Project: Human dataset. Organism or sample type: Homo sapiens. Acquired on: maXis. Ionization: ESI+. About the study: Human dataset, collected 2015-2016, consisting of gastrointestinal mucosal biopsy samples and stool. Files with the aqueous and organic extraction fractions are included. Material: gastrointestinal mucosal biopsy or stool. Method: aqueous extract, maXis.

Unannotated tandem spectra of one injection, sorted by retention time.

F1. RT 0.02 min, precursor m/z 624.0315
strong (>30%): 622.028
medium (5-30%): 540.006 477.990
weak (<5%): 558.016 475.993 455.986 393.970

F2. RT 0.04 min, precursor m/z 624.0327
strong (>30%): 622.028
medium (5-30%): 540.005 477.989
weak (<5%): 558.014 475.993

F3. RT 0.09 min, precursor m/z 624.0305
strong (>30%): 622.028
medium (5-30%): 558.016 540.004 477.987

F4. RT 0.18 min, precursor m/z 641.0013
strong (>30%): 619.967 603.017 602.023 582.000 489.085 457.266 443.724 319.984 271.999 225.097

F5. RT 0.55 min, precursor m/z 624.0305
strong (>30%): 622.028
medium (5-30%): 558.015 540.005 477.987
weak (<5%): 475.991 455.985 393.972

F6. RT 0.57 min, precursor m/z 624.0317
strong (>30%): 622.029
medium (5-30%): 540.005 477.991
weak (<5%): 558.016 475.994 415.972 393.971

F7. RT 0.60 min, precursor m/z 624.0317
strong (>30%): 622.028
medium (5-30%): 558.014 540.005
weak (<5%): 477.989 475.996

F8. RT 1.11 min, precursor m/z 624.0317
strong (>30%): 622.029
medium (5-30%): 558.016 540.006 477.988
weak (<5%): 624.030 475.994

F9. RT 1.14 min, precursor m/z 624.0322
strong (>30%): 622.028
medium (5-30%): 540.006
weak (<5%): 558.014 477.988

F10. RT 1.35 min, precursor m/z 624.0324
strong (>30%): 622.028
medium (5-30%): 540.005 477.987
weak (<5%): 624.032 558.017 475.992 455.987 393.971

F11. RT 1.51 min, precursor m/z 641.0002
strong (>30%): 637.956 628.165 602.019 561.999 474.387 319.981
medium (5-30%): 603.031 540.029 476.222 391.996

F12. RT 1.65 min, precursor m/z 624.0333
strong (>30%): 622.028
medium (5-30%): 558.013 540.005 477.987
weak (<5%): 475.993 393.969

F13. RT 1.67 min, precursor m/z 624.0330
strong (>30%): 622.028
medium (5-30%): 540.004
weak (<5%): 624.033 558.016 477.988 393.971

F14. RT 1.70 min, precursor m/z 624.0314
strong (>30%): 622.029
medium (5-30%): 540.004
weak (<5%): 558.014 477.990 475.992

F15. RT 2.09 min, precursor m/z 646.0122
strong (>30%): 644.009
medium (5-30%): 644.123 588.905 544.868 524.141 492.171 491.156 481.326 378.737 171.110

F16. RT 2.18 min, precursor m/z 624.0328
strong (>30%): 622.027
medium (5-30%): 540.003 477.988
weak (<5%): 558.015 393.970

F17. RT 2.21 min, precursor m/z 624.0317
strong (>30%): 622.028
medium (5-30%): 540.004
weak (<5%): 558.017 477.989 393.970

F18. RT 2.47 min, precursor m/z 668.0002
strong (>30%): 623.028 622.029
medium (5-30%): 625.017 624.033 622.130 541.001 540.008 455.997 370.371 331.953

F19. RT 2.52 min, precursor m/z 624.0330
strong (>30%): 622.028
medium (5-30%): 540.005 477.988
weak (<5%): 558.016 475.992 393.968

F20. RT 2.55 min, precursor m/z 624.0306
strong (>30%): 622.028
medium (5-30%): 540.005
weak (<5%): 558.015 477.988 475.994

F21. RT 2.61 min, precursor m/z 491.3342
strong (>30%): 257.162
medium (5-30%): 398.143 380.967 380.936 288.949 258.162 226.167 152.060 143.120 121.088

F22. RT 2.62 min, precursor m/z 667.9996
strong (>30%): 622.028
medium (5-30%): 624.062 568.818 540.001 506.540 473.901 404.414 395.816 342.169 183.144

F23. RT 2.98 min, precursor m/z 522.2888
strong (>30%): 499.256 372.696 371.153 230.147 213.162 185.166 169.100 129.102
medium (5-30%): 354.172 201.120

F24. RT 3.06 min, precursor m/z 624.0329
strong (>30%): 622.029
medium (5-30%): 558.015 540.006 477.988
weak (<5%): 475.992 455.988

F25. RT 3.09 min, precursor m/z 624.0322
strong (>30%): 622.028
medium (5-30%): 540.005
weak (<5%): 558.013 477.988 393.971

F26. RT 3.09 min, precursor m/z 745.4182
strong (>30%): 745.418
medium (5-30%): 705.964 617.357 615.911 602.035 561.782 511.389 481.273 338.845 248.127

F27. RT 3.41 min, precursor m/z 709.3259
strong (>30%): 244.127
medium (5-30%): 622.010 619.784 607.862 474.270 359.194 245.128 195.092 152.060 147.077

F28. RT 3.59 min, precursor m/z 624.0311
strong (>30%): 622.029
medium (5-30%): 540.005 477.990
weak (<5%): 558.015 475.991 393.969

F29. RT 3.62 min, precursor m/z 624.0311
strong (>30%): 622.028
medium (5-30%): 540.005 477.988
weak (<5%): 558.015 475.992 393.969

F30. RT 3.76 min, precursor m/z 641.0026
strong (>30%): 602.023 226.122 129.101
medium (5-30%): 419.204 325.176 257.193 244.126 215.140 211.145 185.091

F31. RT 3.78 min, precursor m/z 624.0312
strong (>30%): 622.028
medium (5-30%): 540.006
weak (<5%): 558.015 477.989

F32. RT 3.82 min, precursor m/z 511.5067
strong (>30%): 488.275 417.240 287.133 159.091 136.074 110.069
medium (5-30%): 209.125 175.125 129.101 102.054

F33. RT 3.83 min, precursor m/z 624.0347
strong (>30%): 622.029
medium (5-30%): 540.005 477.989
weak (<5%): 558.014 455.986

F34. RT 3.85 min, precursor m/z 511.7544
strong (>30%): 417.248 175.119 159.090
medium (5-30%): 488.283 287.131 173.095 157.136 143.079 136.073 130.096

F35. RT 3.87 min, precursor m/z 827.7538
strong (>30%): 226.118 129.102
medium (5-30%): 619.308 313.186 258.140 244.127 213.083 187.074 185.093 102.054

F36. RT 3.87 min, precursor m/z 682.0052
strong (>30%): 622.026 540.001 159.091
medium (5-30%): 549.305 488.281 441.220 425.736 266.124 258.100 143.086

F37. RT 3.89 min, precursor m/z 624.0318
strong (>30%): 622.028
medium (5-30%): 540.005 477.989
weak (<5%): 624.034 558.015 475.993 393.969

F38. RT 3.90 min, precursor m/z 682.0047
strong (>30%): 622.023
medium (5-30%): 653.277 623.024 539.994 522.313 381.150 266.110 186.125 159.092 110.074

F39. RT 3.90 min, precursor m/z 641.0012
strong (>30%): 595.318 258.142 244.122 240.136 129.102
medium (5-30%): 594.802 226.118 213.089 129.067 102.051

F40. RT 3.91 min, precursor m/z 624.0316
strong (>30%): 622.028
medium (5-30%): 558.017 540.004 477.988
weak (<5%): 475.992 455.988

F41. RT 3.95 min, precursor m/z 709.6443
strong (>30%): 130.104 129.101
medium (5-30%): 313.195 226.119 217.078 213.088 209.093 187.143 185.091 183.150

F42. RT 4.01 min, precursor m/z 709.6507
strong (>30%): 385.210 344.127 240.137 226.118 213.090 209.091 185.087 159.076 129.102
medium (5-30%): 106.046

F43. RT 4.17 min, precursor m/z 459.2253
strong (>30%): 285.134 283.139 257.139 238.122 237.124 166.060 147.110 136.075 120.079 110.071

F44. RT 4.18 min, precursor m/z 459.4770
strong (>30%): 237.126 225.099 136.076 120.083 110.071
medium (5-30%): 397.685 235.118 207.121 192.100 166.061

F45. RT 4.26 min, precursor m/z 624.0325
strong (>30%): 622.028
medium (5-30%): 540.006
weak (<5%): 558.017 477.990 475.991

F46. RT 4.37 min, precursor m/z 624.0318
strong (>30%): 622.029
medium (5-30%): 540.005 477.989
weak (<5%): 558.015 475.996 393.970

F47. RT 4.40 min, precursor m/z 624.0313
strong (>30%): 622.029
medium (5-30%): 540.005 477.988
weak (<5%): 558.014 475.993

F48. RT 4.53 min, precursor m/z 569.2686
strong (>30%): 237.123 136.075 110.071
medium (5-30%): 282.118 265.115 257.141 238.126 235.118 166.062 120.080

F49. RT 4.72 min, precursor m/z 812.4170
strong (>30%): 330.177 319.166 318.166 261.157 221.112 199.107 120.082
medium (5-30%): 622.033 348.192 207.114

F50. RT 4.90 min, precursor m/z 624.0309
strong (>30%): 622.029
medium (5-30%): 540.005 477.989
weak (<5%): 558.015 393.969

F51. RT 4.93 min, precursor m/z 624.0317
strong (>30%): 622.028
medium (5-30%): 540.005 477.988
weak (<5%): 558.014 475.994 455.988

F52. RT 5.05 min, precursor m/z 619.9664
strong (>30%): 540.005 477.988
medium (5-30%): 558.013 541.006 475.991 455.986 415.970 413.975 393.969 331.955

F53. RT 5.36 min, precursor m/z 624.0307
strong (>30%): 622.029
medium (5-30%): 540.005
weak (<5%): 624.033 558.017 477.990 475.993 393.970

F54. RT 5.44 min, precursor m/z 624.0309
strong (>30%): 622.029
medium (5-30%): 540.006 477.989
weak (<5%): 558.015 475.995 393.970

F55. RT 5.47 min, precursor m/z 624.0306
strong (>30%): 622.029
medium (5-30%): 558.015 540.005 477.990
weak (<5%): 475.993 393.970

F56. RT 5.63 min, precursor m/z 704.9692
strong (>30%): 668.902 643.997 260.105 187.143 136.074 129.102
medium (5-30%): 604.884 304.116 243.069 185.097

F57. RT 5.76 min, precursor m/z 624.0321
strong (>30%): 622.029
medium (5-30%): 540.006
weak (<5%): 558.014 477.988 475.994

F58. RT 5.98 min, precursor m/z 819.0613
strong (>30%): 318.164 221.112 199.108 129.100 120.080 110.073
medium (5-30%): 436.222 408.231 365.193 282.142

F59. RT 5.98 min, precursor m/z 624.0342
strong (>30%): 622.029
medium (5-30%): 540.005
weak (<5%): 558.014 477.988 475.991 455.984

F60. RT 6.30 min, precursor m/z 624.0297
strong (>30%): 622.029
medium (5-30%): 540.006 477.988
weak (<5%): 558.016

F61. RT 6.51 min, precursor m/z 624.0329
strong (>30%): 622.029
medium (5-30%): 540.005 477.989
weak (<5%): 558.017 475.994 393.973

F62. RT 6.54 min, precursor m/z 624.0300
strong (>30%): 622.029
medium (5-30%): 558.016 540.005 477.991
weak (<5%): 624.032 475.992

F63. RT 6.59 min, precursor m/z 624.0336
strong (>30%): 622.028
medium (5-30%): 540.006
weak (<5%): 558.015 477.990 455.985

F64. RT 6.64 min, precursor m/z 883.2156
strong (>30%): 716.447 216.100 187.073 129.102 120.080
medium (5-30%): 824.008 716.940 277.116 173.130 172.071

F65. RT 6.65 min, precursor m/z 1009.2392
strong (>30%): 889.526 823.504 772.980 477.234 277.119 216.099 215.140 173.126 129.103 120.082

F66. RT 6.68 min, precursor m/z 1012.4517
strong (>30%): 997.076 889.537 824.009 823.504 772.988 716.941 216.098 173.128 129.103 120.080

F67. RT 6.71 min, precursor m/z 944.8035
strong (>30%): 824.006 772.981 716.445 630.412 259.110 216.095 201.123 187.068 129.102 120.082

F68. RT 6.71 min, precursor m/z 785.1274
strong (>30%): 216.098 129.102 120.080 102.053
medium (5-30%): 716.440 259.104 198.087 187.144 187.071 159.074

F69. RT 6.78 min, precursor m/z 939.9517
strong (>30%): 824.012 823.503 216.097 129.102 120.080
medium (5-30%): 889.036 716.938 716.441 277.117 181.062

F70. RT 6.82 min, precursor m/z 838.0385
strong (>30%): 229.124 201.106 129.101 120.082
medium (5-30%): 766.973 716.440 420.204 356.146 181.062 173.126

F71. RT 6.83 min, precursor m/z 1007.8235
strong (>30%): 823.505 716.441 216.098 129.102 120.081
medium (5-30%): 889.524 840.388 823.998 259.106 215.137

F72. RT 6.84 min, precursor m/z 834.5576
strong (>30%): 716.441 201.120 129.102 120.080
medium (5-30%): 773.996 573.887 262.128 198.087 187.142 186.123

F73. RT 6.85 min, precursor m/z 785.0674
strong (>30%): 716.437 286.143 243.136 231.100 187.143 173.129 159.077 129.102 120.079
medium (5-30%): 716.940

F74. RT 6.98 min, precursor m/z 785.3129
strong (>30%): 216.143 159.079 129.103 120.079 104.055
medium (5-30%): 716.443 197.125 173.129 169.097 141.067

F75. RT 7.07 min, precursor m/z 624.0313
strong (>30%): 622.028
medium (5-30%): 558.015 540.006 477.989
weak (<5%): 475.993 455.986 393.971

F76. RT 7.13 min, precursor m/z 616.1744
strong (>30%): 616.174 557.164
medium (5-30%): 614.178 559.175 558.168 555.169 498.161
weak (<5%): 499.149 475.990 256.960

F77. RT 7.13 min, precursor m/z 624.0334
strong (>30%): 622.029
medium (5-30%): 540.005 477.989
weak (<5%): 558.015 475.993 455.986

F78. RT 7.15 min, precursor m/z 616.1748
strong (>30%): 616.175 557.162
medium (5-30%): 614.174 558.165
weak (<5%): 559.173 555.167 544.153 498.147

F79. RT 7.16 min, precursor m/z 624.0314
strong (>30%): 622.029
medium (5-30%): 540.006
weak (<5%): 558.015 477.985

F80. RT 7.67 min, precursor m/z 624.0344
strong (>30%): 622.029
medium (5-30%): 540.005
weak (<5%): 558.015 477.989 393.972

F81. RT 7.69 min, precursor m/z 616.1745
strong (>30%): 616.176 557.160
medium (5-30%): 558.161 557.234 555.166
weak (<5%): 614.170 567.093 498.148 459.738 339.036

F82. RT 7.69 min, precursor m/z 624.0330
strong (>30%): 622.029
medium (5-30%): 540.005
weak (<5%): 558.016 477.987 393.971

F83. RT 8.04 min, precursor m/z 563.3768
strong (>30%): 563.373
medium (5-30%): 402.472 377.773 373.207 361.338 256.883 245.105 237.908 182.961 133.001

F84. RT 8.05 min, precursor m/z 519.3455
strong (>30%): 519.349 184.072
medium (5-30%): 500.310 338.238 336.877 304.828 286.933 240.864 133.107 104.108

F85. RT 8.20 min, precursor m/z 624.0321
strong (>30%): 622.029
medium (5-30%): 540.005
weak (<5%): 558.015 477.990 475.994 393.970

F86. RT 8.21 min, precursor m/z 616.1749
strong (>30%): 616.174 557.162
medium (5-30%): 558.179 555.177 487.072 482.825 480.118 243.034 149.130 131.957

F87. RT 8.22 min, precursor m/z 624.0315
strong (>30%): 622.029
medium (5-30%): 540.007 477.988
weak (<5%): 624.028 558.016 475.993 455.986

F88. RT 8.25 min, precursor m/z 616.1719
strong (>30%): 616.177 558.168 557.158
medium (5-30%): 598.784 559.166 543.755 455.999 395.357 293.998 291.937

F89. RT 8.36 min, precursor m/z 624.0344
strong (>30%): 622.029
medium (5-30%): 558.015 540.005 477.989
weak (<5%): 624.031 475.992

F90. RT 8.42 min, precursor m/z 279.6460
strong (>30%): 210.968 192.957 184.073 180.957 162.947 136.932 124.999 118.921 112.991 104.107

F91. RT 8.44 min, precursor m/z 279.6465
strong (>30%): 184.072 180.956 136.931 118.920 104.107
medium (5-30%): 210.968 192.955 166.063 162.947 112.992

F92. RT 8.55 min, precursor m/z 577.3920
strong (>30%): 577.388
medium (5-30%): 531.480 516.949 425.761 326.781 313.290 313.204 295.191 268.303 133.100

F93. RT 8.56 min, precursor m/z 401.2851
strong (>30%): 401.287
medium (5-30%): 395.969 333.951 254.925 212.919 159.976 126.965 117.959 115.960 98.963

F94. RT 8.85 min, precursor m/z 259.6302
strong (>30%): 154.941 136.931 118.920
medium (5-30%): 224.879 210.967 192.957 190.963 176.964 172.952 102.924

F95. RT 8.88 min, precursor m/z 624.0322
strong (>30%): 622.028
medium (5-30%): 558.015 540.004 477.990
weak (<5%): 475.994 455.987

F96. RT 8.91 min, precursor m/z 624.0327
strong (>30%): 622.029
medium (5-30%): 540.005 477.990
weak (<5%): 558.014

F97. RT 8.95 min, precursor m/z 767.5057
strong (>30%): 767.507
medium (5-30%): 633.344 564.295 511.758 386.093 212.099 184.069 159.060 152.881 129.101

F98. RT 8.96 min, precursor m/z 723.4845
strong (>30%): 723.485
medium (5-30%): 622.026 537.305 530.448 502.597 487.410 400.195 368.157 314.187 164.983

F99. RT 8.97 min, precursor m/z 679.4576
strong (>30%): 679.459
weak (<5%): 557.456 486.045 455.183 444.282 401.742 319.138 310.666 241.139 104.106

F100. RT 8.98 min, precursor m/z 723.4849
strong (>30%): 723.485
medium (5-30%): 701.446 660.986 524.237 505.985 496.951 144.077 129.060 107.967 104.108

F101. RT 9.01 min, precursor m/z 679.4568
strong (>30%): 679.458
medium (5-30%): 622.028 585.091 561.873 517.239 450.521 187.073 184.072 163.079 110.078

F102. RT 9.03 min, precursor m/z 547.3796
strong (>30%): 547.378
medium (5-30%): 184.074
weak (<5%): 485.273 474.548 441.213 386.946 373.965 208.994 185.074 104.107

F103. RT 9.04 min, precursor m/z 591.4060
strong (>30%): 591.408
medium (5-30%): 510.270 493.090 451.345 437.533 410.001 404.847 184.073 136.936 104.104

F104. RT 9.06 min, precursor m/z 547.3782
strong (>30%): 547.379
medium (5-30%): 460.217 441.207 396.474 323.004 185.077 184.073 179.985 172.041 104.105

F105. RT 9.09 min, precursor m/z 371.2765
strong (>30%): 371.276
weak (<5%): 292.987 281.972 270.973 247.931 196.021 167.997 157.908 109.859 95.921

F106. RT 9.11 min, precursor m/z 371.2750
strong (>30%): 371.276
medium (5-30%): 355.958 308.986 289.948 288.980 286.010 279.887 278.876 260.086 248.927

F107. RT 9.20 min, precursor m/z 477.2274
strong (>30%): 339.289
medium (5-30%): 444.836 426.069 337.203 331.961 283.883 232.916 133.064 110.103 97.028

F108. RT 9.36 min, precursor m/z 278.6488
strong (>30%): 156.890 154.940 149.023 136.930
medium (5-30%): 210.960 192.956 184.072 174.905 162.946 118.919

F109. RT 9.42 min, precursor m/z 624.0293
strong (>30%): 622.028
medium (5-30%): 540.005 477.988
weak (<5%): 624.033 558.016 475.995 455.987 393.971

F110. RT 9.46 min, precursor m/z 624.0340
strong (>30%): 622.028
medium (5-30%): 540.004
weak (<5%): 558.015 477.989

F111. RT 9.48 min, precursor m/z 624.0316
strong (>30%): 622.029
medium (5-30%): 540.004 477.989
weak (<5%): 558.016

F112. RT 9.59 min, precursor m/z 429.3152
strong (>30%): 429.319
medium (5-30%): 408.906 377.448 358.081 284.877 253.938 229.074 194.886 173.136 169.036

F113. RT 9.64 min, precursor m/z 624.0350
strong (>30%): 622.029
medium (5-30%): 540.005
weak (<5%): 624.032 558.014 477.990 475.993 455.988

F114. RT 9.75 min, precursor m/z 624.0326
strong (>30%): 622.028
medium (5-30%): 540.004
weak (<5%): 624.031 558.013 477.988 413.977 393.971

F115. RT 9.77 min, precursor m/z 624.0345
strong (>30%): 622.029
medium (5-30%): 540.006
weak (<5%): 558.014 477.989

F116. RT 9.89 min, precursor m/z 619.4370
strong (>30%): 558.015 540.005 477.987
medium (5-30%): 619.440 475.995 457.984 455.986 413.979 393.971 331.953

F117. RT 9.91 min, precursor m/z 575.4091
strong (>30%): 575.411
medium (5-30%): 423.866 390.914 375.352 313.268 313.042 287.841 284.857 152.894 109.100

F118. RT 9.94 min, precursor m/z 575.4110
strong (>30%): 575.410
medium (5-30%): 553.197 506.249 500.818 409.083 388.101 357.964 344.193 326.943 247.854
